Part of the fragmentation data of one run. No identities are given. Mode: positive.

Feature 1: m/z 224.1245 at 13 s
main peaks: 50.0173, 51.0220, 53.0372, 77.0397, 91.0535, 92.0564, 102.0470
other peaks: 51.9416, 65.0421, 66.0423, 67.9510, 72.9346, 78.0463, 111.8964, 151.0415

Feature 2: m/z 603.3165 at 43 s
main peaks: 58.0633, 69.0317, 112.0765, 132.0626, 167.0445, 216.0685, 217.0706, 237.1202, 241.1148, 248.1445, 263.0453, 264.1244, 268.1522, 301.1019, 308.1839, 308.2132, 320.1508, 322.1835, 324.1541, 325.1762, 340.2328, 367.1989, 370.1918, 371.1912, 393.2019, 394.1923, 439.2103, 455.2464

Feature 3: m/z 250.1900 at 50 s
main peaks: 51.0115, 53.0266, 65.0233, 67.0394, 70.0487, 77.0192, 78.0197, 84.0635, 93.0374, 94.0448
other peaks: 54.0214, 55.0429, 56.9523, 67.0264, 68.0262, 72.0632, 79.0218, 80.0348, 83.0439, 91.0350, 92.0303, 95.0431, 106.0427, 119.0417, 143.0209, 152.0222

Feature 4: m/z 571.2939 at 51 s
main peaks: 55.9189, 122.0289, 142.0659, 156.1049, 178.0537, 179.0409, 182.0342, 196.0504, 211.0562, 233.0279, 237.0738, 254.0945, 278.0892, 321.1160, 321.1334, 322.1130, 330.0446, 339.1335, 340.2511, 349.1189, 354.1377, 367.1107, 367.1335, 367.9696, 384.1231, 393.0849, 393.1139, 455.1485

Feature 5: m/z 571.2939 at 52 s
main peaks: 58.0516, 72.0286, 82.0489, 94.0419, 111.0145, 112.0574, 122.0308, 123.0155, 154.0472, 194.0397, 236.0883, 254.0911, 261.0615, 279.0654, 281.0788, 283.0822, 283.8738, 296.1014, 321.1180, 322.1032, 339.0864, 339.1282, 340.1333, 367.1128, 370.1170, 420.1432, 437.1320, 458.1472

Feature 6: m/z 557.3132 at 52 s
main peaks: 57.0236, 81.0531, 86.0393, 94.0487, 96.0611, 98.0741, 112.0502, 123.0405, 134.0264, 150.0437, 151.0580, 197.1071, 208.0984, 239.0810, 240.1161, 241.0653, 265.1112, 267.0701, 281.0920, 282.1187, 283.1118, 291.1140, 308.1313, 321.1419, 325.1500, 326.1529, 354.1447, 442.1736

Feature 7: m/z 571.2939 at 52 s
main peaks: 70.0522, 151.0447, 168.9321, 195.0385, 196.0593, 236.0740, 237.0307, 238.0678, 252.0655, 261.0623, 262.1050, 282.0591, 282.0773, 282.1283, 296.0973, 298.1003, 306.9749, 309.0663, 321.1170, 333.0871, 339.1316, 348.1163, 349.1184, 350.0851, 350.1052, 421.1302, 455.1456, 485.7278

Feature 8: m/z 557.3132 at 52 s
main peaks: 67.0411, 72.0611, 95.0099, 123.0379, 125.0372, 165.9837, 195.0322, 196.0499, 223.0625, 225.1013, 237.0771, 241.0603, 264.1040, 267.0701, 268.0748, 282.1104, 290.1232, 295.0939, 301.0581, 307.1429, 308.1313, 323.1198, 325.1501, 326.1510, 335.1241, 336.1284, 362.1306, 380.1600

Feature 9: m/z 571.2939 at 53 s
main peaks: 136.0505, 153.0332, 167.0457, 167.9732, 178.0963, 181.9952, 182.0337, 189.0560, 206.0255, 211.0185, 236.0870, 237.0636, 238.9286, 241.0606, 242.0599, 254.1028, 279.0688, 280.0625, 282.0832, 296.0896, 321.1147, 339.1277, 352.1039, 367.1101, 369.0745, 407.1303, 437.1462, 455.1532

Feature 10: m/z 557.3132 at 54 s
main peaks: 56.0370, 69.0161, 84.0244, 112.0241, 112.0565, 123.9789, 139.0056, 143.0579, 154.9003, 178.0753, 208.0987, 209.0822, 223.0904, 240.1162, 241.0530, 248.0840, 264.1027, 266.0882, 268.1035, 282.1161, 292.0976, 294.0689, 308.1388, 310.1025, 325.1516, 335.1343, 353.1331, 379.1514

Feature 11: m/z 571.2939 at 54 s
main peaks: 57.0183, 96.0621, 136.0257, 196.0643, 199.0284, 237.0628, 239.0484, 241.0678, 254.0870, 265.0620, 278.0857, 279.0984, 281.0864, 286.0399, 296.0945, 304.1040, 306.0790, 321.1169, 322.1011, 324.0835, 339.1225, 350.1083, 351.1104, 352.0728, 367.1160, 370.1143, 455.1465, 456.1500

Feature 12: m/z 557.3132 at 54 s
main peaks: 69.0180, 96.0194, 111.0143, 113.0555, 118.0615, 151.0578, 155.0826, 158.0827, 178.0505, 190.0840, 196.0551, 207.0734, 237.0625, 240.1124, 242.0524, 267.0667, 268.0871, 274.1094, 278.1210, 282.1223, 288.9532, 307.1386, 311.1017, 325.1576, 335.1363, 353.1375, 361.1480, 441.1675

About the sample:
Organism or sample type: Antarctic bacteria
Instrument: Agilent QTOF
Sample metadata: medium: M2
Project: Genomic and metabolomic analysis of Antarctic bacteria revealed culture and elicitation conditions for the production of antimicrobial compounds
